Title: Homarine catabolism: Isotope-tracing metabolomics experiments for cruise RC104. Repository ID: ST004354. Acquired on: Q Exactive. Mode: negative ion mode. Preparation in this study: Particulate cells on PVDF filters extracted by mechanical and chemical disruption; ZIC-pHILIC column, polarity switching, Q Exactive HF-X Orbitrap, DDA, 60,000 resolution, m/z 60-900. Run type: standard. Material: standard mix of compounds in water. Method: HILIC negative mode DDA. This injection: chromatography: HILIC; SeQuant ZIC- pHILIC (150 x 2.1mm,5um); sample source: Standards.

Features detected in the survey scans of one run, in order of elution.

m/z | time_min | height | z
93.016 | 6.93 | 1.9e4 | -
129.055 | 6.95 | 1.9e4 | -
82.029 | 6.96 | 8.3e4 | -
123.055 | 6.96 | 7.0e4 | -
97.039 | 6.96 | 5.0e4 | -
112.050 | 6.96 | 3.0e4 | -
227.201 | 6.96 | 2.3e4 | -
131.035 | 6.98 | 4.4e4 | -
107.024 | 6.98 | 4.0e4 | -
171.067 | 6.98 | 3.4e4 | -
156.942 | 6.98 | 1.5e4 | -
311.169 | 7.01 | 2.3e4 | -
68.013 | 7.02 | 8.3e4 | -
111.055 | 7.02 | 7.8e4 | -
105.045 | 7.02 | 7.6e4 | -
121.051 | 7.02 | 5.6e4 | -
99.019 | 7.02 | 5.3e4 | -
150.066 | 7.02 | 5.1e4 | -
133.051 | 7.02 | 4.7e4 | -
138.066 | 7.02 | 4.4e4 | -
108.055 | 7.02 | 4.2e4 | -
118.040 | 7.02 | 3.9e4 | -
159.067 | 7.02 | 3.5e4 | -
93.008 | 7.02 | 3.5e4 | -
168.049 | 7.02 | 3.5e4 | -
157.051 | 7.02 | 3.3e4 | -
96.008 | 7.02 | 2.8e4 | -
137.035 | 7.02 | 1.9e4 | -
118.004 | 7.05 | 3.2e4 | -
61.036 | 7.07 | 7.0e4 | -
170.998 | 7.07 | 1.9e4 | -
61.115 | 7.09 | 6.4e4 | -
233.981 | 7.09 | 3.1e4 | -
117.054 | 7.09 | 2.0e4 | -
215.993 | 7.09 | 1.9e4 | -
256.985 | 7.10 | 1.9e4 | -
212.131 | 7.12 | 3.6e4 | -
212.000 | 7.15 | 4.1e4 | -
115.039 | 7.15 | 3.1e4 | -
131.070 | 7.15 | 2.5e4 | -
173.006 | 7.15 | 2.5e4 | -
193.989 | 7.17 | 3.3e4 | -
74.023 | 7.17 | 3.3e4 | -
82.048 | 7.17 | 1.4e4 | -
211.279 | 7.19 | 5.2e4 | -
132.867 | 7.19 | 1.9e4 | -
137.023 | 7.21 | 3.0e4 | -
355.064 | 7.21 | 3.0e4 | -
125.899 | 7.21 | 2.2e4 | -
188.092 | 7.21 | 2.1e4 | -
79.956 | 7.21 | 2.0e4 | -
93.016 | 7.21 | 1.6e4 | -
114.018 | 7.25 | 2.1e4 | -
212.133 | 7.27 | 2.3e4 | -
61.017 | 7.29 | 6.8e4 | -
102.984 | 7.29 | 6.5e4 | -
101.042 | 7.29 | 3.8e4 | -
100.762 | 7.29 | 3.6e4 | -
168.015 | 7.29 | 3.5e4 | -
97.947 | 7.29 | 2.0e4 | -
103.094 | 7.30 | 5.9e4 | -
61.037 | 7.30 | 4.3e4 | -
243.065 | 7.30 | 2.3e4 | -
95.024 | 7.32 | 3.4e4 | -
122.035 | 7.32 | 3.4e4 | -
146.024 | 7.32 | 2.5e4 | -
158.934 | 7.32 | 2.3e4 | -
150.016 | 7.34 | 8.5e4 | -
112.016 | 7.34 | 3.0e4 | -
129.055 | 7.34 | 2.1e4 | -
93.017 | 7.34 | 2.0e4 | -
131.070 | 7.34 | 2.0e4 | -
131.034 | 7.36 | 4.0e4 | -
212.017 | 7.36 | 3.6e4 | -
311.092 | 7.36 | 3.3e4 | -
102.769 | 7.36 | 3.2e4 | -
63.991 | 7.36 | 2.4e4 | -
124.970 | 7.36 | 2.3e4 | -
61.005 | 7.38 | 3.4e4 | -
199.170 | 7.38 | 3.1e4 | -
137.023 | 7.38 | 2.5e4 | -
112.050 | 7.38 | 2.1e4 | -
61.036 | 7.40 | 7.2e4 | -
102.769 | 7.40 | 5.3e4 | -
103.309 | 7.40 | 5.2e4 | -
168.033 | 7.40 | 3.3e4 | -
61.026 | 7.40 | 2.8e4 | -
102.941 | 7.40 | 2.1e4 | -
103.136 | 7.40 | 1.8e4 | -
103.058 | 7.42 | 5.0e4 | -
61.992 | 7.42 | 2.0e4 | -
212.876 | 7.42 | 1.6e4 | -
100.970 | 7.44 | 4.8e4 | -
105.935 | 7.44 | 4.5e4 | -
333.009 | 7.44 | 4.3e4 | -
101.042 | 7.44 | 3.2e4 | -
111.026 | 7.44 | 2.3e4 | -
94.992 | 7.44 | 2.0e4 | -
145.051 | 7.45 | 8.2e4 | -
131.035 | 7.45 | 5.5e4 | -
148.051 | 7.45 | 5.2e4 | -
149.046 | 7.45 | 4.6e4 | -
188.092 | 7.45 | 2.8e4 | -
125.899 | 7.45 | 2.3e4 | -
105.988 | 7.45 | 2.2e4 | -
292.192 | 7.45 | 2.0e4 | -
188.939 | 7.45 | 1.9e4 | -
239.987 | 7.47 | 6.3e4 | -
123.901 | 7.47 | 5.5e4 | -
100.762 | 7.47 | 2.9e4 | -
289.093 | 7.49 | 6.4e4 | -
87.008 | 7.49 | 1.8e4 | -
156.006 | 7.52 | 3.8e4 | -
150.039 | 7.52 | 3.3e4 | -
212.132 | 7.52 | 2.9e4 | -
62.999 | 7.52 | 2.0e4 | -
328.975 | 7.52 | 1.6e4 | -
84.019 | 7.52 | 1.2e4 | -
139.975 | 7.54 | 2.2e4 | -
206.034 | 7.54 | 1.8e4 | -
124.000 | 7.54 | 1.5e4 | -
131.090 | 7.56 | 7.2e4 | -
121.003 | 7.56 | 2.0e4 | -
96.934 | 7.60 | 2.1e4 | -
119.034 | 7.62 | 1.6e4 | -
110.024 | 7.62 | 1.1e4 | -
157.015 | 7.64 | 7.0e4 | -
131.035 | 7.64 | 5.3e4 | -
118.040 | 7.64 | 3.1e4 | -
175.062 | 7.64 | 2.1e4 | -
108.019 | 7.64 | 1.9e4 | -
311.169 | 7.64 | 1.8e4 | -
115.006 | 7.64 | 1.2e4 | -
145.051 | 7.66 | 7.4e4 | -
98.024 | 7.66 | 7.3e4 | -
134.035 | 7.66 | 4.8e4 | -
110.035 | 7.66 | 3.0e4 | -
138.066 | 7.66 | 2.6e4 | -
147.066 | 7.66 | 2.5e4 | -
125.035 | 7.66 | 2.4e4 | -
159.066 | 7.66 | 2.2e4 | -
168.027 | 7.66 | 2.1e4 | -
125.899 | 7.66 | 1.8e4 | -
135.055 | 7.66 | 9.9e3 | -
212.095 | 7.67 | 8.5e4 | -
116.034 | 7.67 | 5.8e4 | -
114.018 | 7.67 | 3.0e4 | -
104.034 | 7.67 | 1.9e4 | -
100.762 | 7.67 | 1.8e4 | -
325.184 | 7.67 | 1.4e4 | -
134.071 | 7.67 | 1.2e4 | -
176.989 | 7.70 | 6.1e4 | -
206.046 | 7.70 | 2.0e4 | -
134.864 | 7.70 | 1.2e4 | -
135.030 | 7.72 | 4.5e4 | -
211.280 | 7.72 | 4.1e4 | -
167.057 | 7.72 | 3.7e4 | -
234.980 | 7.72 | 2.6e4 | -
211.067 | 7.76 | 1.4e4 | -
104.927 | 7.76 | 1.2e4 | -
103.998 | 7.76 | 1.0e4 | -
170.996 | 7.78 | 1.7e4 | -
125.899 | 7.78 | 1.6e4 | -
84.044 | 7.78 | 1.6e4 | -
164.034 | 7.81 | 2.1e4 | -
112.050 | 7.81 | 1.3e4 | -
115.003 | 7.81 | 1.3e4 | -
176.816 | 7.81 | 1.3e4 | -
117.003 | 7.83 | 2.4e4 | -
165.003 | 7.83 | 1.9e4 | -
94.973 | 7.83 | 1.8e4 | -
101.006 | 7.83 | 1.1e4 | -
148.051 | 7.85 | 1.7e4 | -
473.283 | 7.85 | 1.5e4 | -
101.042 | 7.87 | 1.5e4 | -
171.102 | 7.87 | 1.2e4 | -
348.091 | 7.89 | 2.3e4 | -
202.108 | 7.89 | 1.7e4 | -
154.946 | 7.89 | 1.6e4 | -
117.928 | 7.89 | 9.6e3 | -
133.051 | 7.91 | 3.6e4 | -
147.066 | 7.91 | 2.5e4 | -
159.066 | 7.91 | 2.4e4 | -
162.066 | 7.91 | 2.0e4 | -
115.006 | 7.91 | 1.6e4 | -
78.966 | 7.91 | 1.3e4 | -
135.035 | 7.91 | 9.8e3 | -
92.024 | 7.93 | 7.3e4 | -
82.029 | 7.93 | 6.5e4 | -
108.019 | 7.93 | 2.9e4 | -
212.026 | 7.93 | 1.8e4 | -
77.968 | 7.93 | 1.7e4 | -
160.848 | 7.93 | 1.6e4 | -
113.034 | 7.93 | 1.5e4 | -
62.999 | 7.93 | 1.2e4 | -
157.086 | 7.93 | 1.1e4 | -
141.000 | 7.96 | 7.5e4 | -
136.051 | 7.96 | 5.2e4 | -
123.055 | 7.96 | 4.6e4 | -
150.066 | 7.96 | 3.8e4 | -
